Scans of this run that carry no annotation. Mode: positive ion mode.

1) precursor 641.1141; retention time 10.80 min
(117.0903,449); (175.1319,459); (313.1980,287); (331.2065,376); (342.2174,309); (351.2229,441); (380.2435,679); (389.2519,750); (409.2648,1000); (438.2866,850); (438.7880,500); (447.2924,766); (448.2976,337); (467.3096,760); (467.8102,353); (496.3281,606); (505.3311,312); (525.3506,359); (525.8544,427); (638.0914,648); (638.4255,578); (638.7575,631)

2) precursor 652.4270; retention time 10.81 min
(249.0629,46); (307.1068,48); (337.1048,370); (338.1080,86); (447.2923,40); (621.4195,74); (648.4390,110); (648.7742,738); (649.1091,1000); (649.4440,627); (649.7776,128); (650.1115,47)

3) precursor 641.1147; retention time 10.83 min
(117.0891,402); (175.1319,315); (331.2081,291); (351.2231,319); (380.2445,620); (380.7476,269); (389.2508,628); (409.2671,754); (409.7682,399); (438.2868,1000); (438.7888,341); (447.2931,682); (467.3077,827); (467.8079,345); (496.3281,665); (496.8335,280); (505.3382,435); (525.3517,448); (621.4165,314); (638.0895,266); (638.4266,344); (638.7637,302)

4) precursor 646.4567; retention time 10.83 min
(115.0736,337); (155.0781,259); (174.0701,653); (203.0908,634); (232.1120,406); (249.0564,272); (261.1291,337); (313.1927,281); (331.2092,263); (337.1049,1000); (365.1487,254); (380.2462,287); (389.2547,337); (409.2688,390); (409.7638,413); (438.2890,562); (447.2941,629); (467.3121,357); (505.3349,371); (563.3740,428); (643.1131,306); (643.4502,294)

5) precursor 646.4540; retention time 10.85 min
(117.0900,382); (155.0759,250); (174.0709,685); (175.1311,234); (203.0921,255); (232.1119,298); (233.1120,292); (247.0469,232); (322.2043,215); (337.1066,1000); (351.2273,254); (380.2492,415); (389.2475,394); (409.2678,271); (438.2856,265); (447.2914,451); (467.3165,282); (505.3352,504); (525.3488,309); (563.3760,452); (621.4279,238); (643.4562,258)

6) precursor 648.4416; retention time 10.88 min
(337.1038,19); (389.2478,6); (447.2953,7); (505.3372,5); (563.3797,5); (621.4174,6); (648.4415,1000)

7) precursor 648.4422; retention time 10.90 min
(337.1033,23); (389.2491,5); (447.2926,6); (505.3341,6); (621.4208,6); (648.4418,1000)

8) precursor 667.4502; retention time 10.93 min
(115.9618,52); (117.0911,22); (117.9582,35); (119.9553,46); (174.0729,41); (189.0031,26); (203.0913,44); (232.1131,23); (249.0380,20); (261.1342,25); (290.1524,26); (291.1597,36); (313.1977,20); (365.1380,35); (609.3350,20); (648.1044,127); (648.4407,128); (648.7747,68); (649.1056,22); (664.4669,28); (665.4589,32); (667.4529,1000)

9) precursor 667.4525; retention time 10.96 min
(117.9567,27); (232.1127,15); (249.0618,17); (307.1098,13); (365.1397,19); (389.2560,15); (455.2528,10); (505.3359,12); (648.1075,102); (648.4391,126); (648.7752,49); (649.1180,20); (649.4366,16); (664.4249,11); (664.4615,12); (667.4537,1000)

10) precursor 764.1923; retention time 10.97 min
(115.9604,59); (337.1055,31); (648.1047,34); (648.4423,46); (737.4887,27); (764.1929,1000)

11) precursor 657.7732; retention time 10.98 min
(115.0748,91); (321.1920,55); (379.2394,90); (380.2444,69); (387.2377,73); (408.2586,84); (409.2609,95); (437.2796,85); (438.2858,68); (447.2979,50); (466.3008,73); (466.8001,56); (467.3094,115); (496.3261,54); (503.3159,44); (524.3481,54); (525.3526,51); (582.3824,61); (621.4183,44); (642.1028,77); (642.4354,48); (657.7731,1000)

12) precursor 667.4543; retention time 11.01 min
(505.3393,6); (648.1081,15); (648.4446,18); (648.7684,14); (664.4640,7); (667.4536,1000)

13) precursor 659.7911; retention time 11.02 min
(115.0750,56); (117.0898,80); (379.2391,84); (380.2462,115); (387.2362,58); (408.2580,51); (409.2692,124); (437.2796,57); (438.2853,144); (445.2760,91); (447.3000,53); (467.3082,143); (467.8086,58); (496.3370,51); (496.8341,98); (503.3150,51); (525.3473,68); (554.3701,54); (642.4388,76); (657.4388,953); (657.7736,1000); (658.1065,612)

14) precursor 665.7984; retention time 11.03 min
(99.0789,460); (115.9607,605); (117.0914,386); (233.1155,342); (312.8978,452); (351.2249,408); (371.2358,377); (380.2477,430); (389.2521,373); (409.2679,456); (438.2886,417); (447.2888,680); (496.3337,355); (497.3401,377); (554.3730,404); (621.4185,390); (648.0995,526); (648.4476,1000); (648.7727,540); (662.5849,509); (662.7963,373); (663.4610,925)

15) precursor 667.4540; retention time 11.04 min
(409.2682,6); (667.4539,1000)

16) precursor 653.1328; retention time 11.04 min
(87.0457,60); (100.0820,74); (108.0856,123); (115.9621,66); (117.0885,104); (137.1059,66); (157.1238,83); (166.1250,95); (175.1313,77); (233.1716,76); (337.1045,1000); (338.1082,222); (339.1108,65); (447.2905,97); (505.3430,115); (563.3764,79); (619.4037,57); (642.1016,70); (649.1087,76); (649.4423,119); (649.7794,114); (650.1055,61)

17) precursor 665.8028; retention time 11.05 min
(331.2071,639); (337.1057,793); (380.2482,929); (409.2649,544); (409.7683,746); (410.2678,592); (438.2907,816); (447.2947,757); (505.3327,899); (525.3444,609); (621.4213,846); (624.2861,533); (624.4136,604); (648.4425,988); (648.7752,864); (662.5053,556); (662.5803,592); (663.1282,562); (663.4537,1000); (665.8062,521)

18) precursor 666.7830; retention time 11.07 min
(107.9653,15); (313.1945,22); (409.2614,25); (438.2830,31); (447.2970,29); (467.3080,19); (496.3309,17); (525.3488,18); (563.3779,33); (648.4440,35); (648.7550,14); (663.4675,22); (664.4281,17); (666.7821,1000)

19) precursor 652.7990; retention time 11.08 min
(81.0306,52); (87.0430,97); (99.0787,121); (108.0837,85); (115.0744,59); (117.0905,123); (137.1067,58); (157.1215,107); (175.1333,77); (233.1706,54); (313.2020,48); (331.2084,57); (337.1045,1000); (338.1054,216); (389.2492,61); (429.2769,47); (447.2897,55); (563.3734,55); (621.4092,76); (649.1068,132); (649.4438,319); (649.7789,96)

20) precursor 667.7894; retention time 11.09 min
(666.7834,73); (667.1174,77); (667.4548,907); (667.5627,6); (667.7895,1000); (667.9146,5); (668.1241,623)

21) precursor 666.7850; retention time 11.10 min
(313.1944,29); (409.2642,31); (438.2906,23); (447.2935,42); (467.2972,26); (496.3304,49); (496.8365,32); (505.3363,35); (525.3452,23); (554.3720,24); (563.3790,37); (621.4117,28); (663.4670,25); (666.7823,1000)

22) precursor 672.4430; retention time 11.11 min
(191.0196,52); (337.1068,50); (667.4594,47); (667.7943,72); (668.1171,136); (668.4568,250); (668.7922,1000); (669.1263,572); (669.4594,225); (669.7961,51); (670.1261,43); (672.4528,364)

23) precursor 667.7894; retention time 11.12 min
(666.7827,37); (667.1169,42); (667.4546,900); (667.7891,1000); (668.1235,620)

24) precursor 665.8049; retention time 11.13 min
(313.1963,309); (371.2439,389); (380.2456,473); (389.2526,412); (409.2645,464); (438.2888,1000); (447.2909,749); (467.3087,395); (467.8016,374); (496.3307,505); (505.3354,315); (563.3771,756); (621.4190,389); (663.4693,488)

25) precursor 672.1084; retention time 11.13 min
(667.7891,47); (668.1277,195); (668.4583,1000); (668.7928,916); (669.1250,364); (669.4612,107); (672.1161,136)

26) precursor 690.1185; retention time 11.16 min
(667.4551,702); (667.7898,1000); (668.1235,648); (668.4564,257); (668.7952,109); (686.4563,61); (686.7991,137); (687.1341,104); (687.4727,42)

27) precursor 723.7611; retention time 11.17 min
(667.4531,999); (667.7924,1000); (668.1249,447); (668.4603,297); (668.7866,68); (669.1228,62); (685.4356,93)

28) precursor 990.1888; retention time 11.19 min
(667.7971,42); (668.1047,18); (990.1904,1000)

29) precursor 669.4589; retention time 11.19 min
(667.4550,894); (667.7899,1000)

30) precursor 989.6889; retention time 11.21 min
(667.4512,52); (667.7813,32); (668.1219,24); (989.6895,1000)

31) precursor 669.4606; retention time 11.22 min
(667.4546,898); (667.7894,1000)

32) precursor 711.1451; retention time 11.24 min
(337.1071,81); (365.1345,103); (667.4565,336); (667.7878,611); (668.1289,321); (668.4567,82); (686.1354,99); (686.4742,168); (686.8042,104); (687.1504,68); (687.4766,70); (708.1671,154); (708.4652,60); (709.1680,240); (711.1445,1000)

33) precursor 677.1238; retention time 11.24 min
(81.0290,34); (115.0757,34); (115.9634,36); (337.1052,142); (338.1128,54); (341.2106,48); (365.1353,475); (366.1407,65); (466.2945,34); (496.3328,41); (505.3337,39); (553.3575,40); (609.3521,54); (661.4510,90); (661.7784,62); (662.4965,37); (673.7750,43); (677.1238,1000)

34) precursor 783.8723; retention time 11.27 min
(129.9860,50); (226.9509,44); (337.1070,43); (667.4501,273); (667.7971,185); (668.1211,188); (668.4564,69); (668.7916,48); (724.2526,45); (781.1964,143); (782.1810,133); (783.8758,1000)

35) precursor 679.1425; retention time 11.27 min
(337.1038,174); (365.1359,253); (366.1429,49); (408.2592,42); (661.4538,87); (661.7868,61); (676.7868,863); (677.1238,1000); (677.4553,495)

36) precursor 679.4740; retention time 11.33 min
(337.1049,101); (365.1366,182); (409.2668,50); (661.4569,62); (661.7861,70); (662.1174,55); (676.7870,683); (677.1200,1000); (677.4564,592); (677.7917,233)

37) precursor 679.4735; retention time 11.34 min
(337.1034,171); (351.2259,50); (365.1353,200); (366.1407,59); (380.2455,46); (437.2799,44); (438.2928,40); (466.2998,47); (467.3089,72); (661.4527,87); (661.7828,43); (676.7867,721); (677.1206,1000); (677.4559,740); (677.7891,213)

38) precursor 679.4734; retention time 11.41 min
(117.0917,85); (186.1212,77); (337.1053,106); (351.2210,93); (365.1362,289); (380.2463,98); (380.7445,81); (389.2518,89); (409.2662,207); (409.7674,72); (438.2861,174); (438.7896,85); (447.2932,89); (467.3071,147); (467.8096,85); (496.3279,147); (496.8283,67); (525.3543,101); (676.7842,726); (677.1219,1000); (677.4553,518); (677.7911,286)

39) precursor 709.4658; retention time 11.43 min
(365.1364,116); (686.8014,1000); (687.1364,995); (687.4700,700); (687.8033,307); (688.1386,53); (688.4788,44); (707.1688,66)

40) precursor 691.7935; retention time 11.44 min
(158.9640,64); (226.9496,100); (667.4503,237); (667.7914,225); (668.1208,67); (668.4609,79); (687.1351,75); (687.4703,86); (687.8042,240); (688.1400,1000); (688.4736,648); (688.8098,213); (689.1418,83); (691.7985,660)

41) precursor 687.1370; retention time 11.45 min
(685.4346,6); (687.1361,1000)

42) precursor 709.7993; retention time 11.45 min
(365.1345,67); (686.8023,901); (687.1363,1000); (687.4705,722); (687.8052,260); (688.1372,142); (707.1669,52); (708.1712,42)

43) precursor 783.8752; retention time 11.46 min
(216.9200,38); (265.9584,17); (337.1108,19); (398.8303,28); (686.1346,17); (686.8022,71); (687.1266,32); (687.4688,58); (687.7982,48); (781.1789,32); (782.1918,39); (783.8735,1000)

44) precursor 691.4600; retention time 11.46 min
(687.1364,74); (687.4713,216); (687.8054,1000); (688.1381,743); (688.4725,299); (688.8062,85); (691.4642,121)

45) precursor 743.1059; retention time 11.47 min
(226.9505,50); (686.8018,794); (687.1368,1000); (687.4686,412); (687.8012,253); (688.1342,54); (724.4927,40)

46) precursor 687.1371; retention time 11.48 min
(686.1311,20); (686.4633,25); (686.8024,865); (687.1370,1000); (687.4716,633)

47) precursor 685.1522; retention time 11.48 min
(244.1643,557); (351.2260,458); (380.2474,734); (389.2527,1000); (409.2650,627); (438.2916,530); (438.7884,574); (447.2909,866); (467.3036,478); (496.8286,446); (505.3377,732); (525.3499,446); (563.3716,676); (621.4249,522); (679.4637,629); (681.5910,461)

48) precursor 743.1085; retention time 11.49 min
(129.9869,42); (216.9206,50); (686.8026,962); (687.1364,1000); (687.4715,663); (687.8043,356); (688.1385,145); (740.1672,56)

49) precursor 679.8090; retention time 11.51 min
(117.0898,383); (157.1005,287); (313.1976,284); (337.1047,280); (351.2253,396); (365.1350,395); (380.2463,590); (380.7473,325); (389.2508,433); (409.2669,888); (409.7686,433); (438.2873,980); (438.7867,499); (447.2909,504); (467.3095,1000); (467.8110,386); (496.3321,766); (496.8315,434); (505.3362,299); (525.3486,359); (525.8524,301); (563.3760,274)

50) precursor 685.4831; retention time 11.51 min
(216.9200,450); (380.2447,535); (389.2468,405); (409.2660,679); (438.2867,1000); (447.2949,866); (467.3102,719); (496.8290,510); (505.3385,525); (525.3542,572); (679.4002,414); (679.4641,708); (680.4645,412); (682.1100,510); (682.1853,525)

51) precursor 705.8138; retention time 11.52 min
(226.9498,60); (365.1350,77); (686.8029,846); (687.1351,1000); (687.4708,480); (687.8074,227); (688.1357,79); (705.8132,210)

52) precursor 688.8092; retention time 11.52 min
(686.8019,877); (687.1368,1000)

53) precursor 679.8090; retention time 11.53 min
(117.0901,484); (175.1318,265); (313.1960,259); (337.1030,219); (351.2260,377); (365.1344,460); (380.2467,584); (380.7461,267); (389.2514,473); (409.2663,1000); (409.7671,400); (438.2893,692); (438.7900,399); (447.2910,633); (467.3102,866); (467.8125,367); (496.3293,707); (496.8294,343); (505.3332,237); (525.3516,468); (554.3710,307); (554.8757,225)

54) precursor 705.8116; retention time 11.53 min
(365.1347,70); (686.8038,933); (687.1354,1000); (687.4707,583); (687.8042,198); (688.1408,60); (705.8122,306)

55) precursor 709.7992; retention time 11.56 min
(686.8028,813); (687.1364,1000); (687.4708,566); (687.8049,239); (688.1386,122); (706.1478,75); (706.4818,91); (706.8190,49)

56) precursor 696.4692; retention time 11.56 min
(216.9209,37); (226.9503,63); (466.8005,30); (680.7979,37); (681.1397,27); (693.4601,32); (696.4702,1000)

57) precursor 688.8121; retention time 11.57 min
(686.8022,875); (687.1370,1000)

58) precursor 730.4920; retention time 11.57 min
(158.9627,143); (226.9496,249); (265.9608,54); (639.7888,53); (686.4410,70); (686.8006,868); (687.1360,686); (687.4687,681); (687.8051,331); (688.1367,137); (705.4769,136); (705.8009,78); (706.1407,61); (706.4802,71); (706.8221,55); (730.4912,1000)

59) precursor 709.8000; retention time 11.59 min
(365.1331,41); (686.8011,862); (687.1370,1000); (687.4720,589); (687.8064,322); (688.1420,99); (688.4773,43); (706.1516,98); (706.4818,156); (706.8156,130)

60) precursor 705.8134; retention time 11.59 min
(226.9518,51); (365.1357,66); (686.8027,841); (687.1370,1000); (687.4716,572); (687.8038,228); (688.1403,60); (705.8101,604)

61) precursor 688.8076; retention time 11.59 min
(686.8024,874); (687.1368,1000)

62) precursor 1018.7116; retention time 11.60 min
(217.0797,56); (226.9488,149); (255.9341,65); (686.8077,103); (687.1209,63); (687.7960,58); (1018.7094,1000)

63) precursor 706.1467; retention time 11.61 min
(226.9498,73); (365.1353,83); (686.8028,1000); (687.1376,910); (687.4715,609); (687.8065,245); (688.1428,83); (706.1469,855)

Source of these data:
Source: Homo sapiens
Acquired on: maXis
Material: rectal swab
Method: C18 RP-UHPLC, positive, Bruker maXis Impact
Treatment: after probiotic supplement
Clinical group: pregnant
Dataset: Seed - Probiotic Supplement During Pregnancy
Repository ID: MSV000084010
